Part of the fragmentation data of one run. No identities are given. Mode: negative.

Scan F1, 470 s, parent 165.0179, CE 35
mz = [68.9942, 78.9575, 79.9558, 80.9636, 81.9516, 95.9602, 100.0388, 123.0325, 137.0089]
intensity = [10000, 3879, 4236, 2163, 643, 460, 1534, 411, 992]

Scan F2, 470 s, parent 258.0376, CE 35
mz = [78.9575, 102.0544, 110.9839, 128.0340, 146.0444]
intensity = [854, 2466, 432, 3267, 10000]

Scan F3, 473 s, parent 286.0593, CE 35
mz = [79.9557, 80.9636, 124.0058, 166.0164]
intensity = [641, 895, 582, 10000]

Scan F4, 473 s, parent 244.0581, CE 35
mz = [60.9916, 78.9575, 95.9603, 96.9681, 122.9837, 138.9785, 152.0104]
intensity = [6147, 10000, 2898, 7134, 2603, 421, 2048]

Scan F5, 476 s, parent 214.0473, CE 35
mz = [78.9575, 140.0102, 152.9944, 214.0474]
intensity = [5918, 10000, 2507, 3894]

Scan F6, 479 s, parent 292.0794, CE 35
mz = [79.9557, 80.9636, 124.0058, 168.0232]
intensity = [679, 826, 612, 10000]

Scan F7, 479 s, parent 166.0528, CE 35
mz = [68.9943, 79.9558, 80.9636, 122.0229, 122.0314, 124.0058, 166.0528]
intensity = [1444, 4072, 598, 203, 245, 1708, 10000]

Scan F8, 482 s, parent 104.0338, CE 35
mz = [60.0076, 72.0076, 74.0232, 104.0338]
intensity = [3857, 10000, 9946, 6548]

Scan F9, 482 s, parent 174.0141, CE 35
mz = [58.0284, 59.0124, 59.0317, 60.0157, 60.0351, 71.0124, 72.0156, 88.0389, 89.0422, 90.0458, 97.9950, 113.0421, 114.0182, 115.0022, 115.0215, 116.0055, 116.0247, 117.0088, 130.0493, 131.0528, 132.0560, 157.0322]
intensity = [3147, 2279, 732, 494, 435, 1082, 597, 8755, 10000, 1276, 444, 778, 908, 1004, 1804, 1987, 547, 562, 753, 3298, 842, 707]

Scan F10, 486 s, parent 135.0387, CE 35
mz = [73.0191, 74.0224, 75.0072, 90.0456, 91.0490, 117.0281, 118.0122, 135.0386]
intensity = [1084, 555, 776, 10000, 4573, 778, 3777, 6611]

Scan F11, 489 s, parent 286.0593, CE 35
mz = [88.0389, 115.0021, 132.0286, 166.0164, 167.0199]
intensity = [1630, 687, 10000, 3369, 1844]

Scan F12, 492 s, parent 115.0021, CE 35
mz = [68.9943, 71.0124, 71.0487, 72.0156, 74.0231, 115.0023]
intensity = [629, 10000, 837, 1802, 702, 757]

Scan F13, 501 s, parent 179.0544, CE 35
mz = [71.0124, 86.0982, 87.0072, 88.0104, 89.0138, 89.0227, 90.0174, 90.9222, 108.9325, 136.0392]
intensity = [5234, 3022, 4277, 7100, 7119, 4736, 10000, 4099, 4807, 5542]

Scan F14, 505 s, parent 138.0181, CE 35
mz = [54.0353, 69.0330, 73.0281, 74.9923, 78.9575, 113.9335]
intensity = [603, 862, 1182, 1642, 10000, 735]

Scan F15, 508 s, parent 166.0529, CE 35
mz = [68.9943, 79.9558, 80.9636, 122.0232, 124.0058, 166.0528]
intensity = [1168, 3296, 298, 1288, 284, 10000]

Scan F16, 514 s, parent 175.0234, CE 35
mz = [69.0331, 87.0073, 88.0107, 113.0230]
intensity = [1255, 10000, 963, 595]

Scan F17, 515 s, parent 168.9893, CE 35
mz = [78.9575, 96.9681]
intensity = [3481, 10000]

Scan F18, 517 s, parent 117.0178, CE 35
mz = [73.0280, 74.0313, 99.0071, 117.0178]
intensity = [10000, 705, 883, 2622]

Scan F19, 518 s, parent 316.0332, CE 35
mz = [80.9636, 124.0058, 152.0008, 219.9911, 238.0016, 262.0013, 298.0227]
intensity = [602, 10000, 530, 2125, 818, 438, 2764]

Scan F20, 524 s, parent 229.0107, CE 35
mz = [78.9575, 96.9680, 138.9784]
intensity = [4609, 10000, 1587]

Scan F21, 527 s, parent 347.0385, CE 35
mz = [78.9575, 96.9681, 135.0298, 150.9788, 283.9088]
intensity = [10000, 4707, 2076, 644, 441]

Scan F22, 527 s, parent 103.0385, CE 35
mz = [57.0332, 59.0124, 60.0076]
intensity = [2050, 10000, 1985]

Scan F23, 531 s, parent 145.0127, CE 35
mz = [57.0331, 73.0279, 101.0228, 102.0262, 145.0125]
intensity = [1042, 1715, 10000, 1420, 1063]

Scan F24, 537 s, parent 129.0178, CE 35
mz = [57.0331, 58.9924, 67.0175, 68.9942, 71.0121, 83.0122, 85.0280, 85.0643, 111.0070, 129.0178]
intensity = [1703, 10000, 4295, 9269, 560, 812, 3150, 745, 629, 1162]

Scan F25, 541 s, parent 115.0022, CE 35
mz = [68.9943, 71.0124, 71.0486, 72.0157, 115.0023]
intensity = [681, 10000, 811, 948, 1016]

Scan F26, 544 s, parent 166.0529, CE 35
mz = [68.9942, 79.9558, 80.9637, 121.0280, 122.0231, 122.0312, 122.9659, 166.0528]
intensity = [1058, 3445, 407, 277, 242, 1355, 143, 10000]

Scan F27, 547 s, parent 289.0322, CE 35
mz = [78.9575, 96.9680, 133.0124]
intensity = [1791, 10000, 1183]

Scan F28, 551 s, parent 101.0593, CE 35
mz = [57.0332, 59.0124, 60.0075]
intensity = [1378, 10000, 1134]

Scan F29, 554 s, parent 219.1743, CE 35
mz = [78.9576, 99.0073, 219.1744]
intensity = [64, 64, 10000]

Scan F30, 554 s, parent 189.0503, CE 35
mz = [56.9944, 71.0125, 73.0392, 74.0232, 88.0389, 101.0705, 115.0021, 145.0603, 153.0294, 171.0401, 189.0503]
intensity = [554, 900, 10000, 5293, 5259, 898, 2727, 4836, 454, 622, 1394]

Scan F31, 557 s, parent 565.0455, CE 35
mz = [78.9575, 96.9681, 111.0186, 138.9791, 158.9234, 211.0000, 241.0103, 272.9561, 280.0212, 305.0173, 320.9769, 323.0275, 384.9835]
intensity = [10000, 5894, 968, 549, 1364, 1870, 2367, 1565, 944, 479, 474, 5103, 670]

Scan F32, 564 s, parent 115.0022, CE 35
mz = [68.9943, 71.0124, 71.0488, 72.0157, 115.0022]
intensity = [848, 10000, 777, 592, 1016]

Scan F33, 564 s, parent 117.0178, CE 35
mz = [59.0125, 60.9916, 72.0078, 72.9682, 73.0280, 74.0233, 99.9244, 117.0177]
intensity = [1226, 6528, 802, 3000, 10000, 920, 1284, 1573]

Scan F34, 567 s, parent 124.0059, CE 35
mz = [79.9558, 124.0059]
intensity = [3850, 10000]

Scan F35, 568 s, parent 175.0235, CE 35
mz = [74.0228, 78.9576, 87.0435, 88.0389, 90.9223, 104.0337, 115.0027, 131.0333, 132.0288, 133.0321]
intensity = [662, 9717, 2637, 2661, 817, 3630, 690, 1272, 10000, 2296]

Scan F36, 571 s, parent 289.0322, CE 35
mz = [78.9574, 96.9681, 131.0813, 132.0293, 199.0007]
intensity = [1625, 10000, 682, 498, 427]

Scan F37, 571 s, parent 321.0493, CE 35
mz = [55.9649, 78.9575, 81.9910, 96.9678, 161.8022, 205.1926, 250.2234, 272.8449]
intensity = [2427, 3760, 2512, 10000, 2820, 2927, 2930, 2844]

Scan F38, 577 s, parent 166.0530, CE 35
mz = [68.9943, 79.9558, 80.9637, 122.9661, 166.0529]
intensity = [1116, 3669, 270, 223, 10000]

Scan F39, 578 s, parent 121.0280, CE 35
mz = [79.9560, 93.0331, 94.0277, 94.9914, 121.0280]
intensity = [207, 1195, 208, 713, 10000]

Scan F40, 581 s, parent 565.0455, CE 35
mz = [78.9575, 96.9680, 111.0183, 138.9788, 150.9787, 158.9241, 211.0002, 241.0106, 272.9563, 280.0228, 305.0188, 320.9778, 323.0277, 384.9838]
intensity = [10000, 6284, 985, 511, 656, 1882, 1807, 1743, 1766, 889, 540, 766, 5420, 809]

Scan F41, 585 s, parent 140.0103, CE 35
mz = [74.9923, 78.9575, 122.9054, 140.0103]
intensity = [691, 10000, 1917, 515]

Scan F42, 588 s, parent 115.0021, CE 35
mz = [68.9945, 71.0124, 71.0489, 115.0027]
intensity = [1193, 10000, 844, 1283]

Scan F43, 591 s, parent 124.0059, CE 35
mz = [79.9557, 97.0208, 124.0058]
intensity = [4192, 564, 10000]

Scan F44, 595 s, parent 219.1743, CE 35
mz = [78.9575, 219.1744]
intensity = [54, 10000]

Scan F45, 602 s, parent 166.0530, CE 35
mz = [68.9943, 79.9558, 80.9636, 122.9660, 140.9763, 166.0528]
intensity = [1020, 3496, 327, 209, 160, 10000]

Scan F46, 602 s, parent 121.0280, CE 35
mz = [93.0331, 94.9915, 108.9053, 121.0280]
intensity = [1348, 978, 220, 10000]

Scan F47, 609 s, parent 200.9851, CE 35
mz = [79.9558, 88.9865, 93.0330, 110.9685, 113.0592, 131.0808, 137.0229, 139.0388, 156.9949, 183.0287, 200.9850]
intensity = [208, 683, 2111, 1031, 91, 91, 1094, 150, 829, 139, 10000]

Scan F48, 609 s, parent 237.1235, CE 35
mz = [59.0124, 65.0086, 78.9578, 115.0020, 116.0059, 120.0108, 166.0530, 184.9328, 193.1338, 237.1236]
intensity = [353, 197, 379, 363, 329, 418, 2805, 233, 1530, 10000]

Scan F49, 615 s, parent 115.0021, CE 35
mz = [68.9943, 71.0124, 71.0490, 115.0023]
intensity = [813, 10000, 1373, 898]

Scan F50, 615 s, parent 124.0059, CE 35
mz = [52.9153, 63.9330, 79.9558, 124.0054]
intensity = [1215, 1240, 3789, 10000]

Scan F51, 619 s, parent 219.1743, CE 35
mz = [219.0903, 219.1400, 219.1744, 219.2182, 219.2507, 219.2723]
intensity = [131, 98, 10000, 91, 60, 53]

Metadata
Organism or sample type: Mus musculus
Instrument: Thermo Q Exactive Orbitrap
Preparation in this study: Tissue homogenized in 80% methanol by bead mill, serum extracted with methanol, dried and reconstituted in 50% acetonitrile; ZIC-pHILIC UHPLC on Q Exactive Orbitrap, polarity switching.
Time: embryonic day 12
Health: diabetic pregnancy (hyperglycemic)
Material: fetal heart
Treatment: 13C-glucose infusion of dam for 3 hours
Genotype: Akita diabetic dam
Title: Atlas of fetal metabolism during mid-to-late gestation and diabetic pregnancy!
